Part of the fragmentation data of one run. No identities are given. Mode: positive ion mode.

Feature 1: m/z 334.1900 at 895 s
97.131 27
99.070 12
101.074 31
109.088 15
111.001 10
113.127 18
115.070 25
149.026 25
157.102 28
167.133 20
169.175 19
171.141 18
215.161 26
242.976 11
274.147 19
299.147 27
316.366 65
317.266 100

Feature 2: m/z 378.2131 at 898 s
97.092 34
99.135 49
101.030 22
111.100 15
113.086 31
115.017 31
123.162 24
141.011 26
157.085 42
195.235 15
248.210 37
318.182 27
332.330 13
342.263 13
343.197 27
359.318 30
360.260 100
361.253 81

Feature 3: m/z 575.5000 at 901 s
135.089 11
137.141 10
163.173 16
175.143 13
177.149 10
189.159 10
239.174 49
245.226 24
249.182 9
263.240 89
265.252 9
313.317 14
319.284 100
501.518 25
515.420 9
519.526 15
556.596 10
557.503 29

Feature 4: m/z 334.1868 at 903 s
97.114 43
99.033 23
101.054 28
113.108 26
115.125 20
123.110 11
141.129 12
149.067 24
155.085 14
157.168 18
167.163 22
169.147 32
215.098 31
274.202 14
298.256 11
299.176 24
316.134 59
317.183 100

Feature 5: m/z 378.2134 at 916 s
95.133 13
97.052 30
99.036 47
101.105 22
109.047 14
111.079 19
113.116 32
115.070 24
141.061 20
157.023 52
195.103 20
248.260 15
318.105 36
332.233 18
343.208 23
359.302 16
360.274 100
361.252 89

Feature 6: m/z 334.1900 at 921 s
97.129 27
99.059 16
109.046 11
111.120 11
113.125 19
115.042 22
149.080 8
157.059 14
169.101 33
171.115 26
183.208 7
215.105 35
274.130 11
276.244 8
289.152 12
299.212 23
316.259 66
317.234 100

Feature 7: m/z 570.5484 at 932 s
123.118 5
135.109 9
137.108 5
149.115 6
225.248 49
272.336 100
311.369 6
328.364 19
371.301 5
496.578 14
514.698 4
552.492 6
553.477 30

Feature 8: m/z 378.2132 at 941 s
97.112 21
99.084 48
101.064 25
111.137 24
113.110 29
123.139 27
125.064 15
141.108 26
157.078 36
195.138 16
248.177 39
290.258 10
318.176 23
332.360 10
343.183 22
359.429 37
360.353 100
361.251 93

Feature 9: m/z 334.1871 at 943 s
97.093 24
99.046 19
101.067 17
111.099 11
113.096 17
115.085 17
123.096 13
149.111 15
157.000 24
167.100 12
169.140 19
171.136 14
215.129 24
242.964 10
274.294 15
299.197 23
316.217 45
317.227 100

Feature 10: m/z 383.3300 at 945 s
123.112 12
157.160 9
163.214 9
239.146 10
247.298 10
251.208 8
253.123 21
267.122 6
269.179 7
283.141 7
295.190 14
309.114 11
323.257 22
327.115 16
337.314 10
347.316 10
365.280 100
366.115 7

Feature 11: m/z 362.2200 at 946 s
97.122 13
99.028 20
111.126 7
112.978 15
115.117 10
123.099 12
132.122 10
157.127 14
215.099 9
232.154 9
243.235 9
260.163 7
302.237 13
317.336 8
326.667 9
327.281 14
343.355 8
345.243 100

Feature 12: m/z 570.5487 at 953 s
135.095 2
137.115 1
149.141 1
225.184 8
254.299 3
272.307 17
328.351 3
496.533 2
514.286 3
553.473 2
570.554 100

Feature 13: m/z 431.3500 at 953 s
163.117 12
164.147 10
165.106 100
166.089 56
167.065 94
177.086 9
191.103 10
205.124 23
206.111 19
207.100 26
220.113 9
221.180 14
311.292 14
402.384 29
403.344 33
412.397 33
413.370 68
431.344 19

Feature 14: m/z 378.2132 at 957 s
95.132 16
99.026 50
109.098 17
113.111 35
115.113 38
123.116 31
139.112 11
141.109 25
157.093 53
171.143 15
248.201 43
290.227 10
295.360 11
318.189 33
343.241 20
349.422 27
360.314 82
361.244 100

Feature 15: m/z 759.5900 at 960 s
123.043 7
149.046 8
184.074 100
185.078 12
221.085 10
281.053 15
282.052 11
299.062 9
341.020 7
342.020 7
355.070 9
356.075 8
359.032 5
416.036 7
429.209 5
503.078 5
699.466 10
700.470 8

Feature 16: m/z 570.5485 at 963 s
121.071 4
123.092 6
135.103 8
137.144 6
225.230 52
254.293 20
272.310 100
496.587 16
553.471 7

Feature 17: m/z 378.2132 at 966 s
95.061 14
97.049 32
99.105 58
111.060 30
113.005 24
115.154 34
123.142 21
137.100 15
141.081 26
157.070 30
195.218 18
248.234 30
318.250 26
343.215 28
359.364 16
360.306 96
361.203 100
369.382 20

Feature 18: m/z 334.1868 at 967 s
111.085 10
113.136 15
131.131 5
137.173 7
141.130 12
148.994 10
151.131 6
157.099 15
169.145 19
171.137 21
215.182 36
271.178 11
274.232 9
276.110 8
298.281 6
299.198 13
316.241 59
317.173 100

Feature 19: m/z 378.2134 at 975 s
97.117 33
99.114 45
101.136 26
113.047 27
115.105 36
123.019 26
139.110 14
141.170 26
157.162 40
195.169 15
231.157 14
248.237 14
318.295 26
343.298 26
359.396 24
360.283 98
361.200 100
369.294 54

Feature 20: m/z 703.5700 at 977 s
184.060 100
185.003 20
186.032 4
684.620 13
685.643 6

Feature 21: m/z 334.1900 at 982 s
99.108 13
109.131 11
111.109 12
113.088 33
115.060 17
149.080 16
157.112 27
167.200 13
169.208 19
171.151 25
215.100 58
225.216 9
257.292 8
274.269 18
298.353 9
299.157 31
316.256 67
317.174 100

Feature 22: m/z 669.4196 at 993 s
283.346 82
284.325 39
309.187 18
311.290 100
325.215 18
367.216 28
425.245 24
481.320 25
537.379 25
539.422 34
581.345 30
595.537 19
609.439 44
610.796 22
611.432 78
650.900 21
651.555 81
652.609 19

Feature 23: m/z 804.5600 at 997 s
184.030 100
744.535 15
745.549 7
787.720 5

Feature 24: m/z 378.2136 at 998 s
97.100 28
99.108 50
111.120 14
113.128 26
115.123 38
123.135 19
139.138 10
141.091 16
157.167 31
195.148 12
248.240 28
318.307 20
320.212 11
343.242 20
359.291 15
360.277 100
361.196 95
369.222 12

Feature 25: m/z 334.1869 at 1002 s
101.123 28
109.088 18
115.122 14
123.051 11
139.154 10
141.152 7
149.184 8
155.105 8
157.159 9
167.099 17
169.056 25
171.050 22
215.144 28
289.977 9
299.031 29
306.262 10
316.273 52
317.199 100

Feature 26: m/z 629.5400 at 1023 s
269.258 6
270.235 7
341.418 95
342.339 100
343.311 19

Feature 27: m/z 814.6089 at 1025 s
122.081 4
146.982 35
184.074 100
609.491 18
631.471 97
755.468 11

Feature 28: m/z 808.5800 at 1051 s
184.023 100
185.029 16
747.581 4
748.590 21

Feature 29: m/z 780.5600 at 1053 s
184.059 100
596.529 10
719.649 10
720.539 80
721.537 25

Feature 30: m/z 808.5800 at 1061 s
184.044 100
185.043 17
624.572 5
747.713 11
748.619 54
749.574 11

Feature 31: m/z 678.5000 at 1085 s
133.086 4
184.074 29
311.294 4
535.474 9
536.477 13
537.480 100
678.499 6

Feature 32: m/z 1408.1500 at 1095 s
703.747 89
704.626 100
705.557 22
718.675 4
886.169 5
886.828 52
887.714 78
888.672 19

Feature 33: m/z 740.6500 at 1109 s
184.054 100
185.023 22
186.023 6
599.614 4
710.500 5
711.201 4
721.636 6
722.668 13

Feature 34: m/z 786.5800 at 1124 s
125.000 4
184.074 100
185.078 39
186.078 35
187.082 6
645.487 7

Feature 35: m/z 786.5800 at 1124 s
184.012 100
185.042 45
186.029 36
187.029 7
645.514 22
743.505 29

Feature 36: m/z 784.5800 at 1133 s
184.010 100
185.004 19
186.031 4
724.484 13

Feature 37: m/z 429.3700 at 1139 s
149.108 4
163.133 18
165.112 100
175.111 7
191.086 7
201.082 4
205.077 21
219.141 10
303.230 5
317.249 4
401.363 21
411.415 27

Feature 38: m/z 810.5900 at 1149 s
184.083 100
185.036 16
750.542 10

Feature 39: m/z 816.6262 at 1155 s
184.023 100
502.313 9
503.350 6
504.403 11
505.354 7
506.317 6
526.347 5
550.356 18
674.864 31
675.606 33
757.528 14
758.614 20

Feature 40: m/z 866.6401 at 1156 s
502.350 23
504.489 9
584.255 8
781.658 25
806.622 40
807.564 13
808.639 100
848.623 6

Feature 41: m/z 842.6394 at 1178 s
184.043 17
782.671 9
783.612 66
784.700 100

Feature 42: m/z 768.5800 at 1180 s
184.038 100
185.065 19
526.368 5
527.399 8

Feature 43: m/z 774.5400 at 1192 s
184.087 100
185.059 19
385.329 24
390.335 82
649.638 11
650.660 8
756.666 19

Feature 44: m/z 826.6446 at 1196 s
184.140 17
462.368 13
463.410 8
464.453 16
545.250 9
546.335 7
586.399 5
643.636 11
686.060 8
766.625 6
767.625 100
768.727 56
777.781 6
791.729 8
794.877 15
797.390 7
808.805 15
809.788 7

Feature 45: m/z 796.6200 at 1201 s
184.076 100
184.977 15
736.546 14
737.522 4

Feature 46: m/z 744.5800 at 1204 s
184.094 100
185.063 14

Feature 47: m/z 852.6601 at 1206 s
283.220 9
490.570 9
579.562 10
721.571 7
734.849 8
735.719 58
792.606 26
793.630 100
794.798 61
795.711 9
804.225 9
810.144 8
816.659 9
817.614 13
832.645 9
833.908 17
834.817 7
835.805 6

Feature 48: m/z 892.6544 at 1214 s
760.763 16
761.721 70
833.717 7
834.732 100

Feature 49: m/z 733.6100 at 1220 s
184.074 100
185.077 26
186.078 10

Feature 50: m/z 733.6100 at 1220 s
184.095 100
185.077 27
186.081 11
715.666 17

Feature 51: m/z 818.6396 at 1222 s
184.092 14
759.659 24
760.692 100

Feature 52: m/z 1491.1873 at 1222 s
731.644 52
760.631 73
774.672 8
943.696 100

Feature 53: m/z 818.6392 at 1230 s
184.098 21
759.682 13
760.666 100

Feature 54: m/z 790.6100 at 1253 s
184.074 100
185.077 40
186.078 38
187.082 8

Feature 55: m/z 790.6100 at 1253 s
184.044 100
185.085 40
186.070 40
187.044 8

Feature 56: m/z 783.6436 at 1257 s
184.029 100
723.629 7
724.679 10
765.787 14

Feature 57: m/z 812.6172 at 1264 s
184.052 100
184.998 6
752.541 12
753.550 4

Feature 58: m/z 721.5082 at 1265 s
184.074 100
185.078 14
186.079 7
221.876 5
280.301 14
292.855 5
441.030 5
507.596 5

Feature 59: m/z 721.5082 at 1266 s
184.089 100
185.116 17
186.016 10
269.276 4
280.320 11
407.050 4
413.411 5
424.863 6
480.548 7
575.688 21
597.609 32
630.694 5
663.585 5
694.769 5
703.799 17
704.633 6
712.790 6

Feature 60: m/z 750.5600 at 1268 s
146.982 17
184.074 100
185.078 21
186.078 8
626.521 5

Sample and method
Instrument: LTQ Velos ETD
Preparation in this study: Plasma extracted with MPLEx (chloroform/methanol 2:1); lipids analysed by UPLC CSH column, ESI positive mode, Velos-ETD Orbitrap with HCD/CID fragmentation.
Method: LC-MS/MS lipidomics, positive mode
Run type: pooled QC
Dataset: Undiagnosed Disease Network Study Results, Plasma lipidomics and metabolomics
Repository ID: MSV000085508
